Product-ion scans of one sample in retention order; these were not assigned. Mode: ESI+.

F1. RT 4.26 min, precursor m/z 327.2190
(93.0374,9)
(105.0385,12)
(107.0557,14)
(109.0702,7)
(119.0569,8)
(121.0752,7)
(123.0876,9)
(131.0579,10)
(133.0751,11)
(135.0890,9)
(145.0747,11)
(157.0756,9)
(159.0921,7)
(161.1086,12)
(171.0946,9)
(173.1112,7)
(185.1091,8)
(199.1284,10)
(269.2136,12)
(309.2089,9)
(325.2025,7)
(327.2184,100)

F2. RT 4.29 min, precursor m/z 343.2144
(79.0179,6)
(93.0367,8)
(105.0385,16)
(107.0561,5)
(119.0556,11)
(131.0562,6)
(137.0720,6)
(143.0590,7)
(145.0766,15)
(147.0924,8)
(149.0692,6)
(157.0772,8)
(159.0932,11)
(161.1081,6)
(171.0946,11)
(173.1107,9)
(183.0949,6)
(185.1102,6)
(191.0817,7)
(327.2163,9)
(341.2001,77)
(343.2138,100)

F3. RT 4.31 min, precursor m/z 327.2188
(91.0216,1)
(93.0362,2)
(105.0393,1)
(107.0548,2)
(109.0702,1)
(119.0554,2)
(121.0724,1)
(123.0883,2)
(131.0586,1)
(135.0906,2)
(143.0594,2)
(145.0768,2)
(147.0957,1)
(159.0938,2)
(161.1085,3)
(171.0962,2)
(187.1291,1)
(214.1496,1)
(309.2075,13)
(310.2121,3)
(325.1691,3)
(327.2184,100)

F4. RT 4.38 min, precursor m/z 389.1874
(81.0351,5)
(95.0525,5)
(105.0397,6)
(107.0550,8)
(109.0703,5)
(119.0570,5)
(121.0717,5)
(133.0730,10)
(135.0884,6)
(145.0762,7)
(147.0910,8)
(161.1089,5)
(201.1434,6)
(213.1425,7)
(345.1914,5)
(353.1680,40)
(354.1707,10)
(355.1761,7)
(359.1729,5)
(371.1781,18)
(387.1992,6)
(389.1850,100)

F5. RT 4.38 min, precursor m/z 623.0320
(289.9305,4)
(331.9430,8)
(351.9503,7)
(353.9468,4)
(393.9634,18)
(413.9709,10)
(415.9663,12)
(455.9818,15)
(457.9792,4)
(475.9901,17)
(477.9850,30)
(540.0039,78)
(541.0062,9)
(558.0156,25)
(623.0320,100)

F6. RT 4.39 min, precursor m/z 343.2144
(93.0370,3)
(95.0525,3)
(105.0386,3)
(107.0535,4)
(119.0561,4)
(121.0702,3)
(131.0574,3)
(133.0745,3)
(145.0780,8)
(147.0932,4)
(149.1055,3)
(157.0776,3)
(172.0992,2)
(183.0959,3)
(185.1095,3)
(199.1261,2)
(325.1793,3)
(325.1973,3)
(327.2226,4)
(328.2508,3)
(341.1981,29)
(343.2139,100)

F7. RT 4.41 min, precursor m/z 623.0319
(289.9312,5)
(331.9433,8)
(351.9507,6)
(353.9458,4)
(393.9635,17)
(413.9709,11)
(415.9667,12)
(455.9829,14)
(457.9780,6)
(475.9894,19)
(477.9846,30)
(540.0042,79)
(541.0064,9)
(558.0157,27)
(623.0317,100)

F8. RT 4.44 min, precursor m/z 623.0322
(269.9236,4)
(289.9311,5)
(331.9428,8)
(345.2303,6)
(351.9512,6)
(373.9572,4)
(393.9638,19)
(413.9702,12)
(415.9659,11)
(455.9829,15)
(457.9774,5)
(475.9898,19)
(477.9850,32)
(478.9824,4)
(540.0046,78)
(541.0062,10)
(558.0161,25)
(623.0322,100)

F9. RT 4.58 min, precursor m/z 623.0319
(289.9302,5)
(331.9434,9)
(351.9503,6)
(353.9471,4)
(393.9635,16)
(413.9715,10)
(415.9665,10)
(455.9825,15)
(457.9798,5)
(475.9901,16)
(477.9859,29)
(540.0045,77)
(541.0068,9)
(558.0159,28)
(623.0324,100)

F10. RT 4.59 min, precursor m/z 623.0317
(269.9227,4)
(289.9311,5)
(290.9134,4)
(331.9432,11)
(351.9504,7)
(353.9454,4)
(373.9560,4)
(393.9631,18)
(395.9576,4)
(413.9709,12)
(415.9655,11)
(455.9827,15)
(457.9793,4)
(475.9900,17)
(477.9851,33)
(478.9852,4)
(540.0039,83)
(541.0068,9)
(558.0148,26)
(623.0319,100)

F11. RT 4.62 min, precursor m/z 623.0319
(289.9309,6)
(331.9439,8)
(351.9515,6)
(393.9636,16)
(413.9720,10)
(415.9657,11)
(455.9828,15)
(457.9782,5)
(475.9888,18)
(477.9855,33)
(540.0043,78)
(541.0066,9)
(558.0158,28)
(623.0318,100)

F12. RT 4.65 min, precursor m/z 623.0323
(331.9442,7)
(351.9489,6)
(393.9630,15)
(413.9715,11)
(415.9655,10)
(455.9816,14)
(457.9793,4)
(475.9907,16)
(477.9856,27)
(478.9854,4)
(540.0040,73)
(541.0074,9)
(558.0150,25)
(623.0317,100)

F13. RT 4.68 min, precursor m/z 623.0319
(269.9217,4)
(289.9303,6)
(331.9437,9)
(333.9391,4)
(351.9514,6)
(353.9465,5)
(373.9576,4)
(393.9631,18)
(413.9699,11)
(415.9652,13)
(455.9822,18)
(457.9767,5)
(475.9893,18)
(477.9854,30)
(540.0037,85)
(541.0082,10)
(558.0153,28)
(559.0173,4)
(623.0317,100)

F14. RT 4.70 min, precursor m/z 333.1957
(93.0369,6)
(107.0539,5)
(109.0704,7)
(119.0570,4)
(121.0718,5)
(137.0697,11)
(145.0759,5)
(149.0704,15)
(163.0877,4)
(165.0673,100)
(166.0718,11)
(175.0889,5)
(177.0684,13)
(187.0916,4)
(189.0702,13)
(191.0866,7)
(203.0871,30)
(204.0905,4)
(205.1009,7)
(217.1043,4)
(283.1564,7)
(301.1672,5)

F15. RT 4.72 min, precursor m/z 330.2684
(91.0207,22)
(93.0368,75)
(95.0525,26)
(105.0385,30)
(107.0546,100)
(109.0708,29)
(119.0563,37)
(121.0725,42)
(123.0880,22)
(133.0736,39)
(135.0894,57)
(145.0752,29)
(147.0908,41)
(149.1065,23)
(152.1180,27)
(159.0926,34)
(161.1092,31)
(165.0668,22)
(173.1101,26)
(175.1258,20)
(288.2547,49)
(330.2687,76)

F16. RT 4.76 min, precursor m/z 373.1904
(95.0533,7)
(105.0380,8)
(107.0555,12)
(131.0592,8)
(133.0714,12)
(149.1060,9)
(159.0904,7)
(191.0450,10)
(287.1111,20)
(299.1484,10)
(313.1353,8)
(313.1996,7)
(315.1433,14)
(327.1868,7)
(327.2187,8)
(331.1454,9)
(339.1519,7)
(341.2021,13)
(357.1697,14)
(371.1729,9)
(371.2079,27)
(373.1897,100)

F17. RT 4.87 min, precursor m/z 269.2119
(105.0384,72)
(107.0544,37)
(119.0567,63)
(121.0719,26)
(129.0406,27)
(131.0578,42)
(133.0742,67)
(142.0532,30)
(143.0598,44)
(145.0753,100)
(147.0911,43)
(157.0769,79)
(159.0931,59)
(161.1077,37)
(171.0937,76)
(173.1097,46)
(185.1103,63)
(186.2007,46)
(187.1273,26)
(199.1285,32)
(213.1463,47)
(269.2110,77)

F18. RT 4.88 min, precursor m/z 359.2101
(81.0350,8)
(105.0395,5)
(109.0324,4)
(119.0559,9)
(133.0349,8)
(133.0718,5)
(135.0903,4)
(143.0600,4)
(157.0781,8)
(171.0947,5)
(173.1124,6)
(179.0825,15)
(257.1013,4)
(297.1655,7)
(299.1491,58)
(300.1516,8)
(341.1973,7)
(343.2137,100)
(344.2178,13)
(357.1953,13)
(357.2339,6)
(359.2124,31)

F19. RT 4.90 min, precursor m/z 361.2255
(105.0384,5)
(109.0335,3)
(109.0706,3)
(119.0554,3)
(121.0732,3)
(131.0584,3)
(133.0748,3)
(143.0586,3)
(149.1040,3)
(157.0770,6)
(159.0935,6)
(177.0666,3)
(179.0864,3)
(185.1117,2)
(243.1187,3)
(299.1487,3)
(327.1839,3)
(343.2154,70)
(344.2173,14)
(359.2094,16)
(359.2412,7)
(361.2255,100)

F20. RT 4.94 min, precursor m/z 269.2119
(105.0385,40)
(107.0547,22)
(119.0557,32)
(131.0579,47)
(133.0735,37)
(143.0592,42)
(144.0672,26)
(145.0746,49)
(147.0912,28)
(157.0767,46)
(158.0820,20)
(159.0928,83)
(161.1089,27)
(171.0938,67)
(173.1107,75)
(185.1107,44)
(186.2000,43)
(187.1264,20)
(199.1272,49)
(213.1457,56)
(227.1621,25)
(269.2121,100)

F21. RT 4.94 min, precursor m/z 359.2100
(105.0382,9)
(119.0558,4)
(133.0734,4)
(145.0749,5)
(157.0755,4)
(177.0674,4)
(188.0964,4)
(231.1196,5)
(243.1188,28)
(299.1500,11)
(313.2022,39)
(314.2051,5)
(325.2043,13)
(327.1814,6)
(341.1983,17)
(341.2352,7)
(342.2348,4)
(343.2144,100)
(344.2178,9)
(357.1954,11)
(357.2299,8)
(359.2110,31)

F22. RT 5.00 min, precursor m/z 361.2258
(93.0368,2)
(107.0548,3)
(119.0567,3)
(121.0717,3)
(123.0887,2)
(133.0750,3)
(145.0753,2)
(147.0902,4)
(149.0699,10)
(171.0943,2)
(173.1111,3)
(231.1157,2)
(243.1195,54)
(244.1226,11)
(327.1838,13)
(328.1867,4)
(329.2354,4)
(343.2146,67)
(344.2177,12)
(359.2110,12)
(359.2465,60)
(361.2260,100)

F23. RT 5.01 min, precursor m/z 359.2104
(173.0715,4)
(188.0954,3)
(231.1173,5)
(243.1190,100)
(244.1224,14)
(315.1832,5)
(327.1824,33)
(328.1863,5)
(343.2144,46)
(344.2188,4)
(357.1938,5)
(359.2109,14)

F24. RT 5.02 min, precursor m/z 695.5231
(243.1199,10)
(343.2149,11)
(345.2284,4)
(357.1945,5)
(357.2334,5)
(359.2108,27)
(359.2469,100)
(360.2119,6)
(360.2507,24)
(361.2276,12)
(375.2404,5)
(550.1463,5)
(693.4349,4)

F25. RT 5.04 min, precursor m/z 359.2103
(119.0568,4)
(121.0733,3)
(131.0584,5)
(133.0727,4)
(145.0757,4)
(149.0719,4)
(159.0919,4)
(188.0973,4)
(243.1192,53)
(244.1234,7)
(299.1486,4)
(301.1407,3)
(301.1602,4)
(315.1804,4)
(327.1821,16)
(328.1815,4)
(329.1939,3)
(343.2140,100)
(344.2195,18)
(357.1959,11)
(357.2302,6)
(359.2097,30)

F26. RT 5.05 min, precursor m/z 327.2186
(93.0363,18)
(95.0524,19)
(105.0388,28)
(107.0551,31)
(119.0568,30)
(121.0719,19)
(131.0575,22)
(133.0736,31)
(143.0594,17)
(145.0750,21)
(147.0910,32)
(157.0773,22)
(159.0927,26)
(161.1085,23)
(171.0931,28)
(173.1104,19)
(185.1110,21)
(199.1286,21)
(227.1613,16)
(269.2121,23)
(286.2397,39)
(327.2193,100)

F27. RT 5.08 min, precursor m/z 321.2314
(81.0344,52)
(93.0369,53)
(105.0381,91)
(107.0549,78)
(109.0698,41)
(119.0561,91)
(121.0729,66)
(123.0531,44)
(131.0569,55)
(133.0744,100)
(135.0899,43)
(143.0598,59)
(145.0747,93)
(147.0911,47)
(149.0733,36)
(149.1063,42)
(151.0861,36)
(157.0773,50)
(159.0929,68)
(171.0925,45)
(173.1107,51)
(199.1259,39)

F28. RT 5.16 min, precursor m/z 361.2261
(79.0179,3)
(93.0366,7)
(109.0705,2)
(119.0562,5)
(121.0713,4)
(133.0736,4)
(137.0668,3)
(144.0390,4)
(145.0768,4)
(147.0896,5)
(157.0788,3)
(159.0909,3)
(169.0797,3)
(171.0943,4)
(187.1255,3)
(197.1113,2)
(271.1540,4)
(343.2141,67)
(344.2186,11)
(359.2089,11)
(359.2492,5)
(361.2257,100)

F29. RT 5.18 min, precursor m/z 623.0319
(289.9301,4)
(331.9441,8)
(351.9516,6)
(353.9461,4)
(393.9636,16)
(413.9704,10)
(415.9662,11)
(455.9818,15)
(457.9781,5)
(475.9883,17)
(477.9853,29)
(478.9818,4)
(540.0039,77)
(541.0063,10)
(558.0146,26)
(623.0320,100)

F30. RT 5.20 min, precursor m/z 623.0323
(269.9234,5)
(289.9303,5)
(331.9431,11)
(351.9508,6)
(353.9458,4)
(393.9635,17)
(413.9702,11)
(415.9661,12)
(455.9827,15)
(457.9790,5)
(475.9899,17)
(477.9851,33)
(540.0040,81)
(541.0071,10)
(558.0156,29)
(623.0317,100)

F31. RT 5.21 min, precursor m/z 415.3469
(70.0275,13)
(87.0588,5)
(113.0401,8)
(115.0564,100)
(116.0411,23)
(116.0623,6)
(119.0568,5)
(121.0716,5)
(123.0887,7)
(133.0704,12)
(141.0394,8)
(147.0926,4)
(158.0571,5)
(336.3147,4)
(357.2325,12)
(361.3130,5)
(379.3206,9)
(380.3094,10)
(397.3351,7)
(398.3252,11)
(413.2610,8)
(415.3433,5)

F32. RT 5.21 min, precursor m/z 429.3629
(84.0458,76)
(85.0491,6)
(97.0689,5)
(116.0407,4)
(121.0728,6)
(127.0602,4)
(128.0425,4)
(129.0743,100)
(130.0587,97)
(131.0616,7)
(147.0873,58)
(148.0906,5)
(155.0579,8)
(173.0696,5)
(367.1795,19)
(367.2147,12)
(368.1816,7)
(393.3376,5)
(411.3496,22)
(412.3470,5)
(427.2028,18)
(429.3618,54)

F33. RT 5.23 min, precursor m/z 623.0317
(289.9299,5)
(290.9148,3)
(291.9259,3)
(331.9430,8)
(351.9514,6)
(393.9633,16)
(413.9707,10)
(415.9659,9)
(455.9826,15)
(457.9786,5)
(475.9891,16)
(477.9857,29)
(478.9854,4)
(540.0040,75)
(541.0054,9)
(558.0147,25)
(623.0320,100)

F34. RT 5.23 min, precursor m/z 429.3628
(83.0503,5)
(84.0462,37)
(116.0404,21)
(129.0742,100)
(130.0586,35)
(130.0771,10)
(131.0609,4)
(147.0872,43)
(148.0905,4)
(155.0585,8)
(158.0574,4)
(367.1809,10)
(367.2137,11)
(371.1807,18)
(375.3255,6)
(380.3102,4)
(393.3403,7)
(398.3175,7)
(411.3517,16)
(412.3494,4)
(427.2029,8)
(429.3620,61)

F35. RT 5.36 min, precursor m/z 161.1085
(77.0027,7)
(79.0177,9)
(91.0215,49)
(103.0214,10)
(104.0295,10)
(105.0386,100)
(106.0396,5)
(107.0538,5)
(115.0237,23)
(116.0310,7)
(117.0404,30)
(118.0444,7)
(119.0557,46)
(128.0332,21)
(129.0417,77)
(130.0481,15)
(131.0587,38)
(132.0613,8)
(133.0741,21)
(143.0595,7)
(144.0678,19)
(145.0712,7)

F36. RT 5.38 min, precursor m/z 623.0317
(289.9299,5)
(327.2172,4)
(331.9443,9)
(351.9502,6)
(353.9460,4)
(373.9564,4)
(393.9646,15)
(413.9705,12)
(415.9688,11)
(455.9832,15)
(457.9769,4)
(475.9890,16)
(477.9850,30)
(478.9859,4)
(540.0044,80)
(541.0061,8)
(558.0149,28)
(623.0319,100)

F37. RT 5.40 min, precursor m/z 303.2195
(81.0347,44)
(93.0370,62)
(95.0528,54)
(105.0386,84)
(107.0544,85)
(119.0560,93)
(121.0725,79)
(131.0585,52)
(133.0736,82)
(135.0895,46)
(143.0594,35)
(145.0753,100)
(147.0911,97)
(149.1073,56)
(157.0770,54)
(159.0925,86)
(161.1087,40)
(171.0941,48)
(173.1093,58)
(185.1109,34)
(187.1274,41)
(287.2231,31)

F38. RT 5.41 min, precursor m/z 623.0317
(269.9210,4)
(289.9306,5)
(329.9467,4)
(331.9428,10)
(351.9516,7)
(353.9471,4)
(373.9569,4)
(393.9626,19)
(395.9585,4)
(413.9709,12)
(415.9654,11)
(455.9825,15)
(457.9784,5)
(475.9896,18)
(477.9846,31)
(478.9851,4)
(540.0044,86)
(541.0060,9)
(558.0154,28)
(623.0317,100)

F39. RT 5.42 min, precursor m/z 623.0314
(289.9293,4)
(331.9426,8)
(351.9497,6)
(353.9472,4)
(393.9632,16)
(413.9701,10)
(415.9667,10)
(455.9826,14)
(457.9791,4)
(475.9886,17)
(477.9851,28)
(540.0040,76)
(541.0077,10)
(558.0148,26)
(623.0318,100)

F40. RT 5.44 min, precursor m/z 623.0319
(269.9234,5)
(287.9353,4)
(289.9301,6)
(331.9435,10)
(351.9504,7)
(353.9461,4)
(393.9630,19)
(395.9597,4)
(413.9710,11)
(415.9656,12)
(455.9825,18)
(457.9798,5)
(475.9892,19)
(477.9858,34)
(478.9851,4)
(540.0046,85)
(541.0067,11)
(558.0151,30)
(623.0319,100)

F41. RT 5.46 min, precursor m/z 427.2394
(105.0382,6)
(107.0548,6)
(119.0560,7)
(126.0034,5)
(131.0570,5)
(133.0743,7)
(145.0747,7)
(147.0910,5)
(157.0764,4)
(159.0927,10)
(171.0932,7)
(183.0936,7)
(197.1132,7)
(199.1279,5)
(211.1299,9)
(267.1959,9)
(307.1909,10)
(349.2045,17)
(367.2151,100)
(368.2188,23)
(406.3019,10)
(427.2437,7)

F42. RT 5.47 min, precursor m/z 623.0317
(289.9312,3)
(331.9449,7)
(351.9500,6)
(393.9630,14)
(413.9723,9)
(415.9665,9)
(455.9817,12)
(457.9754,4)
(475.9905,16)
(477.9851,27)
(478.9834,4)
(540.0040,72)
(541.0067,9)
(558.0150,24)
(623.0315,100)

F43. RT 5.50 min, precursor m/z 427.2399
(93.0363,8)
(105.0381,7)
(107.0537,7)
(119.0559,8)
(121.0734,6)
(133.0731,8)
(145.0746,10)
(147.0937,9)
(159.0935,13)
(169.0802,8)
(171.0946,10)
(183.0942,6)
(197.1118,9)
(199.1297,8)
(211.1289,13)
(267.1971,8)
(307.1930,8)
(349.2051,11)
(367.2157,100)
(368.2202,18)
(406.3018,7)
(427.2435,7)

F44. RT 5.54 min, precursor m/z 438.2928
(144.0565,6)
(154.9861,9)
(266.2693,100)
(267.2731,14)
(284.2816,20)
(285.2859,9)
(364.2549,6)
(420.2840,5)
(438.2931,8)

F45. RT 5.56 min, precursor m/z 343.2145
(93.0376,19)
(105.0388,30)
(107.0538,26)
(119.0565,26)
(121.0728,27)
(131.0578,28)
(133.0735,34)
(135.0893,25)
(143.0590,23)
(145.0747,36)
(147.0914,25)
(159.0927,37)
(169.0777,20)
(171.0936,27)
(183.0950,19)
(187.1268,22)
(267.1957,24)
(283.1912,22)
(285.2103,23)
(302.2368,17)
(341.1974,29)
(343.2140,100)

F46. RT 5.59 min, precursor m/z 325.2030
(91.0201,10)
(105.0389,12)
(107.0542,17)
(119.0566,14)
(121.0721,16)
(131.0581,17)
(133.0739,14)
(145.0755,23)
(147.0900,13)
(157.0770,15)
(159.0933,20)
(169.0758,9)
(171.0931,9)
(185.1101,10)
(199.1271,8)
(241.0966,15)
(243.0840,9)
(248.1066,9)
(267.1955,22)
(286.2379,10)
(294.1151,9)
(325.2023,100)

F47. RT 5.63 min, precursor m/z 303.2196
(81.0345,49)
(91.0208,45)
(93.0365,72)
(95.0524,47)
(105.0384,100)
(107.0546,82)
(109.0705,43)
(119.0565,87)
(121.0724,64)
(131.0575,67)
(133.0738,84)
(135.0899,48)
(143.0593,44)
(145.0753,84)
(147.0908,68)
(149.1071,40)
(157.0772,47)
(159.0924,99)
(161.1084,40)
(163.0878,54)
(171.0937,42)
(173.1098,42)

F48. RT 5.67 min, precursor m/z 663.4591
(188.0955,6)
(243.1188,5)
(297.1707,9)
(325.2029,35)
(326.2096,29)
(327.2160,20)
(339.1835,6)
(340.1859,5)
(341.1705,21)
(341.1967,31)
(342.1759,4)
(342.2023,7)
(343.2145,100)
(344.2176,22)
(345.2264,8)
(359.1805,40)
(359.2466,70)
(360.1836,7)
(360.2503,16)
(377.1919,15)
(661.4440,11)
(663.4539,5)

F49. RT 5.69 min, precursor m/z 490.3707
(104.0755,55)
(105.0789,4)
(132.0746,18)
(490.3700,100)

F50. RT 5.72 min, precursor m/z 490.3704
(104.0755,63)
(105.0788,4)
(132.0745,20)
(490.3697,100)

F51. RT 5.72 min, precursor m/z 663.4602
(133.0347,3)
(297.1699,46)
(298.1742,9)
(311.1861,6)
(325.2027,14)
(326.2086,7)
(341.1984,11)
(343.2142,100)
(344.2181,21)
(345.2238,5)
(359.2463,5)

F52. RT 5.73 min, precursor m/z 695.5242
(287.1501,6)
(297.1719,6)
(301.1649,5)
(333.1574,6)
(341.1660,5)
(341.1979,10)
(342.2082,5)
(343.2141,18)
(357.1436,6)
(357.1984,8)
(359.2463,100)
(360.2502,28)
(361.2253,7)
(371.1835,4)
(373.1903,16)
(373.2270,16)
(374.1967,4)
(375.1633,5)
(375.2045,11)
(375.2399,8)
(377.1875,5)
(693.4373,6)

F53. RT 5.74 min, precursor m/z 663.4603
(133.0350,3)
(297.1703,39)
(298.1741,8)
(311.1862,7)
(325.2029,29)
(326.2090,12)
(341.1982,10)
(343.2146,100)
(344.2176,21)
(345.2260,6)

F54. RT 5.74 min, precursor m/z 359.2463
(81.0344,4)
(105.0395,5)
(107.0554,4)
(119.0561,6)
(121.0712,3)
(131.0562,5)
(133.0735,7)
(143.0590,3)
(145.0768,5)
(147.0920,6)
(155.0615,4)
(157.0775,5)
(159.0923,7)
(171.0955,4)
(173.1101,4)
(183.0949,3)
(297.1700,3)
(341.1674,12)
(342.1754,4)
(357.1934,8)
(357.2307,4)
(359.2461,100)

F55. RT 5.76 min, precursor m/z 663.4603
(283.1538,5)
(297.1698,11)
(325.2027,35)
(326.2081,14)
(341.1990,12)
(342.2034,4)
(343.2144,100)
(344.2189,21)
(345.2263,8)
(359.1786,3)
(661.4433,3)

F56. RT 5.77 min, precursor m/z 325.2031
(91.0214,19)
(95.0529,14)
(105.0391,27)
(107.0536,23)
(119.0568,28)
(131.0588,30)
(133.0735,27)
(143.0595,26)
(145.0753,37)
(147.0910,25)
(157.0769,21)
(159.0929,34)
(161.1082,19)
(171.0941,28)
(173.1091,19)
(185.1120,28)
(199.1273,17)
(213.1441,18)
(227.1606,14)
(269.2117,23)
(286.2398,78)
(325.2032,100)

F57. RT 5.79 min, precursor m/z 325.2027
(93.0369,19)
(105.0370,17)
(107.0542,17)
(119.0559,32)
(121.0719,18)
(131.0584,15)
(133.0737,21)
(143.0584,13)
(145.0752,35)
(147.0901,16)
(157.0770,17)
(159.0923,22)
(161.1079,17)
(171.0941,19)
(173.1080,20)
(185.1113,15)
(187.1264,15)
(199.1277,13)
(213.1479,12)
(269.2116,12)
(286.2402,41)
(325.2024,100)

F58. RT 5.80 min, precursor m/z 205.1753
(77.0016,7)
(79.0188,30)
(81.0344,35)
(84.9247,7)
(91.0212,35)
(93.0361,62)
(94.0384,7)
(95.0524,16)
(105.0387,32)
(106.0417,4)
(107.0557,29)
(109.0327,5)
(109.0728,4)
(115.0237,4)
(119.0553,19)
(121.0719,100)
(122.0736,5)
(133.0442,5)
(135.0908,9)
(145.0743,5)
(147.0939,11)
(149.1100,11)

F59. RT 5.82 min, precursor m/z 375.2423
(119.0553,2)
(121.0733,1)
(123.0529,1)
(131.0582,1)
(133.0714,1)
(145.0406,1)
(145.0763,1)
(147.0548,1)
(149.0304,1)
(157.0757,1)
(161.0718,1)
(169.0789,1)
(277.1637,16)
(278.1687,2)
(279.1682,1)
(315.1826,1)
(317.1252,1)
(331.2128,1)
(345.1925,1)
(373.1886,1)
(373.2635,2)
(375.2416,100)

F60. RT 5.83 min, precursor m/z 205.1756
(69.0330,8)
(77.0008,12)
(79.0191,33)
(81.0345,47)
(84.9234,15)
(91.0206,25)
(93.0363,57)
(95.0530,15)
(105.0149,9)
(105.0383,43)
(107.0540,29)
(109.0694,13)
(119.0562,9)
(121.0726,100)
(123.0886,10)
(133.0746,15)
(135.0902,10)
(145.0753,11)
(147.0928,8)
(149.1062,8)
(160.0982,8)
(203.0402,10)

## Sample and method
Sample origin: Sarcophyton trocheliophorum
Acquired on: maXis
Latitude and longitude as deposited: 7.54 N, 134.47 E
Extract: dichloromethane-methanol (1:1)
Setting: West Channel
Method: C18 reverse phase, ESI positive, maXis
Material: soft coral crude extract
Study: Sarcophyton coral samples from Palau
Keywords: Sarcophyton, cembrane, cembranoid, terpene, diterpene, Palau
